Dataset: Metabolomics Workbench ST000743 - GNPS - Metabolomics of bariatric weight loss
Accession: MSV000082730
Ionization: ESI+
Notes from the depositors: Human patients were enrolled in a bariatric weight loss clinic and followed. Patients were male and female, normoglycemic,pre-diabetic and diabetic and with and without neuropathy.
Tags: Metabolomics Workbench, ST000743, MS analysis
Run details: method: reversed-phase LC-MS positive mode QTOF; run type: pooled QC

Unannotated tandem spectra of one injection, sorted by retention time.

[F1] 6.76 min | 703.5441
184.073/999, 562.528/603, 338.277/59, 561.526/58
339.283/47, 366.264/38, 337.274/28, 685.568/23
365.262/21

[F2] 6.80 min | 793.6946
652.538/999, 184.073/553, 185.077/69, 651.531/62
608.565/43, 786.604/36, 791.049/30

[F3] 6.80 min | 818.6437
760.585/999, 184.073/627, 810.592/40, 815.984/35

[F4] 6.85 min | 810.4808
184.073/999, 808.019/194, 125.000/93, 524.372/77
184.962/55, 86.098/38, 526.331/36, 185.167/30
184.856/30, 627.532/25, 506.363/25, 185.073/20

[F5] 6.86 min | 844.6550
786.604/999, 844.646/283, 184.073/111

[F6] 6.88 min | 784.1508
184.073/999, 185.077/57, 124.998/38, 782.078/22

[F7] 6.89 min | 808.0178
787.605/999, 786.599/801, 749.516/755, 184.072/637
625.517/434, 788.616/417, 603.538/149, 185.076/86
146.983/62, 502.329/49, 651.544/29, 652.542/17
506.370/15, 465.262/14, 86.096/13, 524.314/12
507.352/12, 125.003/11

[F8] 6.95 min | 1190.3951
808.584/999, 786.603/859, 787.610/113, 749.513/64
184.073/54, 625.522/44, 809.589/42, 782.562/33
788.619/26, 787.637/24, 502.346/15, 788.574/14
1129.794/14, 1128.797/14, 834.597/12

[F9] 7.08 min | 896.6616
896.659/999, 838.628/736, 813.625/195, 184.074/143
837.620/44, 837.596/34, 812.623/33, 837.655/25
878.692/18, 528.333/16, 836.528/15, 185.079/14
796.610/13, 537.525/12, 836.607/12, 124.999/10
506.359/8, 652.544/8

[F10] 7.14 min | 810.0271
184.073/999, 807.636/105, 784.576/102, 750.538/100
626.581/86, 808.032/62, 750.578/55, 146.980/41
750.506/38, 785.587/38, 626.532/37, 807.067/36
750.606/32, 185.076/30, 725.520/27, 625.497/25
785.669/24, 750.480/23

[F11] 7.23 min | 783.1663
184.074/999, 781.624/429, 642.562/235, 723.555/229
641.557/138, 599.560/133, 722.546/99, 185.078/83
724.557/80, 762.601/79, 598.554/63, 725.525/53
600.564/50, 722.572/46, 600.519/44, 579.523/41
768.605/34, 599.485/30

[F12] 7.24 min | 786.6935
184.073/999, 185.076/323, 768.648/128, 784.141/82
125.000/50, 86.098/19

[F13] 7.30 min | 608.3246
608.328/999, 573.488/569, 313.275/167, 591.499/102
335.258/74, 280.121/44, 337.276/42, 336.181/41
337.182/37, 261.223/35, 281.120/34, 311.259/34
243.209/22, 552.261/20, 272.206/19, 282.126/17
279.113/17, 338.184/14

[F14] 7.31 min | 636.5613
601.512/999, 619.520/433, 338.277/110, 339.280/97
337.273/74, 340.291/43, 600.506/24, 599.500/23
341.294/21, 335.259/18, 336.262/17, 263.230/16
527.469/12, 618.521/11

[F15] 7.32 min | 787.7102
184.073/999, 185.076/345, 186.077/116, 769.645/80
785.145/51, 125.000/27

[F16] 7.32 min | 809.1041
749.580/999, 184.072/993, 625.575/684, 624.575/579
751.526/327, 788.660/260, 748.574/254, 789.615/223
788.597/204, 625.541/182, 785.661/148, 748.543/145
603.567/98, 125.001/81, 749.515/72, 749.545/72
626.583/66, 146.985/64

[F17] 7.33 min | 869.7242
811.669/999, 869.714/170, 184.073/150, 810.589/10

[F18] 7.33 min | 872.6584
872.659/999, 814.629/276, 184.073/115, 789.619/19
785.664/13, 439.269/9, 813.647/7

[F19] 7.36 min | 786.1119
184.073/999, 185.076/29, 124.999/28, 767.654/21
86.097/13

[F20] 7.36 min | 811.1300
184.073/999, 751.523/63, 793.662/61, 627.533/53
752.537/47, 628.537/34, 125.000/19, 809.080/19
605.560/15, 788.634/15, 788.603/14, 146.981/11

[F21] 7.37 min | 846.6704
788.620/999, 846.658/451, 184.073/114

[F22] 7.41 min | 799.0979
184.073/999, 781.652/29, 124.999/28, 185.078/20
781.681/16, 788.616/16, 186.079/12, 789.616/10

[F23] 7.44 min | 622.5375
587.504/999, 622.542/352, 325.273/131, 337.274/120
605.515/103, 604.608/62, 323.266/25, 264.266/24
327.291/18, 263.242/15, 251.237/13, 121.102/12
313.280/12, 339.284/12

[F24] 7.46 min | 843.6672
843.663/999, 785.651/482, 787.606/170, 184.072/139
785.585/119, 784.514/27, 784.570/22, 786.599/22
758.563/20, 786.639/14, 185.075/11, 841.010/10
826.668/10, 833.638/9, 772.625/8, 767.651/8
660.547/8, 795.625/7

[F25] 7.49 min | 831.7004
831.695/999, 773.654/272, 184.073/216, 813.687/9

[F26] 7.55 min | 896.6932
838.639/999, 837.578/628, 713.591/153, 184.075/86
615.487/65, 617.483/62, 878.664/45, 691.591/40
579.535/36, 811.661/36, 811.627/32, 836.607/29
618.510/28, 777.582/28, 686.436/26

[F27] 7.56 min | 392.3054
149.023/999, 150.026/553, 167.034/126, 280.164/71
168.039/62, 279.158/40, 71.088/37, 262.147/30
57.073/29, 280.183/25, 113.136/22, 261.155/17
122.031/14, 314.930/14, 114.135/13, 121.029/13
72.091/10

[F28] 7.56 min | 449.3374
449.342/999, 59.063/399, 419.313/357, 419.336/77
262.256/47, 222.024/19, 410.314/13, 410.292/8
95.084/8

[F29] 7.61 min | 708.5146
708.512/999, 663.454/434, 607.390/204, 495.264/109
551.326/91, 439.210/28, 575.504/16, 667.241/15
549.475/10, 435.316/9, 383.147/9, 651.194/8
437.315/7, 411.323/7, 605.481/6, 327.073/6
551.366/5, 706.252/5

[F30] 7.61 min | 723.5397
663.456/999, 607.392/230, 551.331/141, 495.266/95
664.461/26, 59.063/22, 439.203/19

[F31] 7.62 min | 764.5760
764.581/999, 579.534/155, 663.457/106, 102.128/79
607.391/29, 184.073/25, 551.327/15, 495.272/10
185.079/7, 186.078/7

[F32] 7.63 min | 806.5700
806.573/999, 748.624/245, 184.073/104, 747.487/24
623.502/18, 747.624/13, 747.517/13, 143.154/13
747.596/12, 746.242/9, 665.591/8, 623.622/7
415.289/6, 665.560/6, 363.295/5

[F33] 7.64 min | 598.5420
563.509/999, 598.543/456, 299.262/266, 339.292/248
581.531/128, 327.289/126, 313.271/121, 325.273/97
311.256/59, 531.530/18, 123.119/15, 563.571/14
135.120/14, 265.248/13, 285.248/10

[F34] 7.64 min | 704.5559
704.564/999, 313.275/151, 184.072/103, 392.290/96
519.403/21, 565.392/12, 563.524/12, 563.544/12
341.308/9, 307.291/9, 177.102/7, 257.237/5

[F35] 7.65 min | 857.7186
799.667/999, 857.713/280, 184.073/143, 798.644/13
798.618/10

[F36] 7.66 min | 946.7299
946.728/999, 928.709/621, 604.605/576, 622.617/168
264.270/91, 886.655/70, 886.627/53, 586.586/39
815.679/32, 574.587/32, 236.238/25, 588.608/24
888.686/21, 766.643/19, 586.566/18, 766.677/12
586.607/11, 627.455/10

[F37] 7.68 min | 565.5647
565.570/999, 310.308/254, 282.280/197, 309.334/103
327.338/80, 299.305/57, 563.773/44, 281.293/38
309.315/22, 547.572/22, 417.328/19, 426.317/10
281.305/8

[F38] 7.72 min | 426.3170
426.320/999, 162.947/189, 264.275/164, 417.320/149
417.308/89, 222.013/22, 307.220/13, 184.088/10

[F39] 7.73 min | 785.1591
184.072/999, 185.076/30

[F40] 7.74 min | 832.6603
832.667/999, 774.635/939, 184.074/103, 670.635/99
652.617/31, 649.511/27, 612.628/21, 691.591/20
773.493/19, 773.528/18, 630.619/16, 803.147/11

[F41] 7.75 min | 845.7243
787.671/999, 845.721/212, 184.073/154, 787.592/18

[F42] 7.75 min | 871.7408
813.687/999, 871.738/196, 184.073/136, 812.570/12

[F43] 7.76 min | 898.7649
898.772/999, 840.649/148, 184.073/92, 813.675/69
839.597/48, 827.700/27, 198.089/19, 86.098/16
715.594/15, 840.705/11, 840.727/9, 838.604/9
895.784/9, 754.563/7

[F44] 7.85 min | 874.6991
816.654/999, 184.073/560, 815.585/86, 815.696/31

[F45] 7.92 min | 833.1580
833.164/999, 774.539/67, 184.074/53, 361.276/50
630.620/46, 631.631/35, 650.526/33, 803.627/25
650.591/24, 473.367/24, 773.544/22, 650.505/21
692.619/21, 612.608/19, 774.641/19, 831.069/18
830.574/18, 803.651/18

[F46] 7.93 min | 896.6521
896.657/999, 618.519/266, 617.515/130, 837.580/106
836.677/57, 301.141/56, 838.651/40, 302.147/24
876.684/23, 713.592/21, 219.175/13, 838.702/11
838.607/9, 184.072/7, 784.526/7, 893.815/7
879.676/7, 837.642/6

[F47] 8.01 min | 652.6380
652.635/999, 355.285/322, 379.287/199, 575.502/141
617.542/110, 547.467/93, 435.347/90, 59.062/86
407.315/67, 634.619/48, 353.267/40, 355.322/36
263.242/36, 519.445/36, 407.336/30, 617.576/26
463.380/21, 337.269/19

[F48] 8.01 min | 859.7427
801.688/999, 859.737/298, 184.072/148

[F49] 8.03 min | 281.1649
151.029/999, 150.027/879, 149.023/558, 281.164/258
207.092/211, 206.089/74, 205.087/54, 123.035/37
122.033/27, 121.027/25, 93.035/18, 65.040/16
239.151/12, 57.072/11, 94.037/11

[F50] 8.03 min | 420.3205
420.320/999, 162.944/207, 385.337/174, 411.316/165
367.348/156, 325.037/106, 149.023/99, 264.263/72
313.000/52, 88.111/28, 85.097/27

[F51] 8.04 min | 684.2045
684.203/999, 429.090/234, 341.020/119, 355.071/79
221.084/31, 281.050/25, 400.984/17, 207.029/11
295.097/10, 147.068/9, 651.150/8, 411.316/8
475.006/7, 267.012/7, 415.054/6, 489.073/6
682.039/6, 73.048/5

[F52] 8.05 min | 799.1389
780.680/999, 184.072/697, 618.626/488, 781.656/483
618.604/294, 264.266/281, 742.540/248, 780.630/229
391.291/216, 799.150/206, 602.627/134, 264.277/114
575.514/87

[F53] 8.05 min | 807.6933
807.695/999, 748.619/182, 624.633/73, 184.076/38
624.503/38, 748.494/17, 643.522/16, 624.570/14
805.020/14, 594.605/13, 666.591/10, 185.079/9
772.632/9, 551.362/7, 748.669/7, 624.538/7
420.324/7, 790.521/6

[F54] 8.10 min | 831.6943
831.701/999, 669.659/256, 651.647/113, 184.073/89
668.656/37, 650.652/14, 772.504/13, 633.630/12
576.517/10, 282.283/9, 814.532/8, 185.076/8
775.542/7, 186.081/6, 796.655/6, 283.281/6
825.688/5

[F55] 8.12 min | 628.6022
628.598/999, 262.253/141, 264.268/102, 610.595/70
593.539/49, 280.265/21, 250.255/17, 411.351/17
252.270/14, 282.294/10, 598.595/9, 593.573/8
328.291/8, 327.277/8, 439.372/8, 282.278/6
341.292/6, 611.554/6

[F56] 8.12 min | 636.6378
618.622/999, 636.634/702, 264.268/332, 601.517/327
619.612/73, 600.602/72, 282.278/58, 337.271/46
339.288/43, 619.541/42, 601.586/42, 59.062/37
588.594/36, 250.252/35, 339.300/31, 619.455/30
601.562/24, 619.640/18

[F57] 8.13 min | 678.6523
678.645/999, 381.306/80, 580.531/79, 59.063/61
379.279/40, 383.320/38, 580.557/32, 573.490/24
661.680/22, 601.515/19, 407.326/18, 261.221/17
379.302/15, 601.545/14, 280.269/13, 407.308/12
545.469/11, 463.382/10

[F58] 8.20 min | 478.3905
88.113/999, 478.391/937, 427.828/440, 427.331/107
418.822/105, 162.945/28, 418.324/27, 88.078/23
264.267/16, 281.055/16, 461.293/15, 297.130/13

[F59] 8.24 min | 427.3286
427.328/999, 418.321/331, 162.944/157, 185.124/116
264.266/80, 383.197/48, 262.982/40, 222.019/37
295.205/32, 105.030/32, 86.097/17, 118.917/7
71.086/5

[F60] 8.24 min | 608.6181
590.589/999, 236.237/245, 250.252/128, 572.587/102
264.270/42, 254.251/34, 560.574/30, 268.263/26
224.237/21, 238.258/17
